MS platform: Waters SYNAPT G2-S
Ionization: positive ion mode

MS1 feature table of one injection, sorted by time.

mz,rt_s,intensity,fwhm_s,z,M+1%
496.377,519,3.4e2,5,-,-
736.518,519,2.8e2,4,-,-
357.214,519,2.8e2,9,-,-
820.596,520,7.8e2,5,-,-
580.409,520,3.5e2,9,-,-
648.468,520,2.7e2,7,-,-
776.571,521,2.4e3,4,1,39
297.240,521,2.2e3,5,-,-
592.394,521,6.7e2,9,-,-
536.386,521,5.3e2,9,-,-
571.457,521,4.4e2,8,-,-
659.520,521,3.0e2,10,-,-
604.440,521,2.9e2,5,-,-
624.440,521,2.8e2,15,-,-
514.878,521,2.5e2,9,-,-
688.519,522,2.9e3,5,-,-
228.232,522,9.1e2,5,-,-
383.363,522,6.6e2,6,-,-
746.566,522,5.2e2,6,-,-
421.235,522,2.6e2,9,-,-
644.495,523,5.0e3,6,1,42
444.404,523,7.1e2,3,-,-
556.411,523,4.6e2,10,-,-
305.245,523,4.1e2,18,-,-
516.390,523,3.0e2,8,-,-
429.283,523,2.5e2,4,-,-
644.491,524,2.9e3,6,-,-
672.520,524,1.2e3,5,-,-
702.532,524,6.5e2,12,-,-
333.299,524,5.2e2,8,-,-
268.264,524,4.7e2,7,-,-
527.434,525,7.4e2,16,-,-
615.482,525,4.3e2,11,-,-
509.401,525,3.7e2,6,-,-
422.351,525,3.6e2,5,-,-
297.240,526,6.3e3,4,1,18
451.362,526,5.2e3,4,-,-
737.259,526,7.3e2,8,1,47
177.111,526,5.9e2,4,-,-
790.591,526,5.4e2,12,-,-
365.136,526,4.8e2,16,-,-
618.420,526,4.8e2,4,-,-
409.288,526,3.8e2,7,-,-
341.266,527,4.1e3,4,-,-
424.363,527,3.9e3,4,1,27
319.284,527,2.9e3,3,-,-
357.240,527,2.7e3,4,-,-
151.097,527,2.1e3,4,-,-
195.122,527,1.5e3,4,-,-
133.086,527,1.2e3,4,-,-
401.266,527,9.8e2,6,-,-
239.150,527,5.0e2,5,-,-
574.395,527,4.7e2,6,-,-
703.537,527,3.5e2,16,-,-
530.369,528,4.2e2,3,-,-
335.126,528,3.4e2,19,-,-
591.216,528,3.1e2,6,-,-
399.213,528,3.1e2,11,-,-
457.273,528,2.9e2,14,-,-
486.341,529,7.1e2,5,-,-
793.600,529,4.0e2,9,-,-
839.288,529,3.2e2,20,-,-
301.073,529,2.9e2,5,-,-
812.446,529,2.7e2,5,-,-
388.393,530,6.9e3,4,1,34
300.290,530,2.3e3,3,1,20
336.250,530,1.4e3,3,-,-
306.279,530,6.1e2,16,-,-
550.386,530,5.1e2,4,-,-
602.431,530,3.8e2,6,-,-
367.245,531,1.1e3,11,-,-
442.316,531,6.5e2,5,-,-
429.237,531,3.4e2,11,-,-
441.299,531,2.8e2,17,-,-
383.219,531,2.6e2,7,-,-
421.351,532,1.3e3,6,-,-
427.245,532,1.1e3,5,-,-
443.215,532,7.3e2,5,-,-
798.557,532,4.8e2,5,-,-
301.077,532,3.3e2,9,-,-
377.266,534,1.7e3,8,-,-
429.260,534,1.3e3,4,-,-
393.240,534,8.9e2,5,-,-
754.530,534,8.4e2,5,-,-
263.236,534,5.5e2,15,-,-
354.286,534,4.1e2,11,-,-
509.405,534,3.7e2,8,-,-
514.374,534,3.6e2,13,-,-
575.106,534,2.7e2,6,-,-
435.199,534,2.7e2,8,-,-
730.566,535,1.2e3,5,1,23
768.549,535,4.5e2,7,1,72
909.698,535,4.5e2,17,-,-
429.242,535,4.1e2,30,-,-
908.713,535,3.8e2,11,-,-
470.348,535,2.7e2,7,-,-
377.169,536,2.1e3,11,1,27
397.378,536,1.8e3,5,1,26
724.518,536,8.6e2,4,1,59
834.612,536,6.7e2,7,1,32
878.639,536,6.2e2,4,-,-
812.576,536,4.0e2,6,1,45
550.425,536,3.7e2,5,-,-
666.482,536,3.5e2,7,-,-
638.386,536,3.2e2,14,1,60
823.313,536,3.0e2,15,-,-
437.283,536,2.5e2,8,-,-
510.390,537,1.8e3,5,-,-
680.491,537,8.2e2,9,1,35
393.144,537,8.2e2,9,-,-
537.352,537,4.8e2,14,-,-
133.064,537,4.3e2,8,-,-
505.178,537,4.0e2,8,-,-
462.290,537,3.7e2,16,-,-
421.230,537,3.1e2,14,-,-
508.381,537,3.0e2,4,-,-
768.537,537,2.6e2,8,-,-
311.255,538,4.7e3,6,1,21
746.561,538,1.9e3,4,1,35
340.394,538,1.5e3,4,-,-
790.586,538,1.0e3,4,-,-
636.468,538,8.0e2,7,1,49
327.229,538,7.5e2,12,-,-
681.494,538,5.3e2,6,-,-
327.100,538,5.3e2,12,-,-
592.441,538,5.2e2,4,-,-
441.295,538,4.1e2,14,-,-
371.251,538,3.5e2,7,-,-
575.411,538,3.3e2,8,-,-
459.279,538,2.8e2,3,-,-
702.535,539,2.3e3,4,1,44
311.126,539,7.4e2,15,-,-
636.461,539,4.7e2,6,-,-
578.659,539,4.6e2,21,1,31
638.394,539,3.4e2,35,1,57
733.507,539,3.0e2,12,-,-
686.501,539,2.7e2,7,-,-
621.371,539,2.5e2,12,-,-
658.509,540,2.8e3,4,1,40
427.245,540,9.7e2,7,-,-
443.219,540,8.4e2,8,-,-
510.399,540,5.1e2,5,-,-
776.537,540,4.1e2,12,-,-
578.436,540,3.7e2,4,-,-
255.233,540,3.3e2,7,-,-
355.261,540,2.8e2,5,-,-
592.128,540,2.6e2,20,-,-
173.081,540,2.5e2,9,-,-
570.457,541,5.8e3,4,1,34
256.264,541,3.7e3,6,-,-
614.483,541,3.6e3,4,1,35
437.288,541,7.4e2,7,-,-
645.460,541,6.3e2,6,1,29
343.074,541,5.9e2,7,-,-
386.399,541,5.9e2,3,-,-
489.283,541,5.1e2,9,-,-
526.430,542,7.1e3,4,1,30
482.405,542,5.6e3,3,1,28
489.208,542,8.1e2,9,-,-
495.351,542,6.3e2,14,-,-
411.393,542,5.9e2,5,-,-
239.148,542,3.4e2,20,-,-
512.411,542,3.4e2,9,-,-
591.388,542,2.9e2,7,-,-
335.169,542,2.6e2,23,-,-
421.353,543,7.1e3,4,1,21
438.378,543,4.2e3,4,1,25
896.462,543,2.5e3,3,-,-
355.284,543,2.2e3,7,1,20
465.378,543,1.9e3,3,-,-
333.300,543,1.7e3,6,-,-
171.138,543,1.5e3,4,-,-
151.097,543,1.2e3,4,-,-
371.255,543,1.1e3,6,-,-
195.122,543,1.0e3,8,-,-
443.332,543,8.9e2,6,-,-
459.307,543,8.1e2,8,-,-
415.283,543,6.3e2,8,-,-
394.351,543,6.0e2,5,-,-
177.113,543,5.0e2,15,-,-
594.372,543,3.1e2,16,-,-
391.282,543,2.7e2,6,-,-
270.279,544,4.2e3,3,-,-
741.231,544,7.8e2,3,-,-
788.605,544,7.6e2,7,1,74
908.704,544,7.2e2,37,-,-
952.727,544,4.3e2,25,-,-
554.427,544,3.4e2,13,-,-
665.388,544,2.9e2,26,-,-
175.133,544,2.7e2,27,-,-
583.323,544,2.6e2,11,-,-
838.665,545,5.0e2,11,-,-
480.331,545,5.0e2,8,-,-
402.360,545,3.3e2,11,-,-
682.632,545,2.5e2,6,-,-
792.589,546,3.5e3,6,1,40
282.279,546,1.7e3,4,-,-
279.093,546,1.6e3,73,1,24
325.211,546,1.1e3,3,-,-
594.416,546,8.2e2,6,-,-
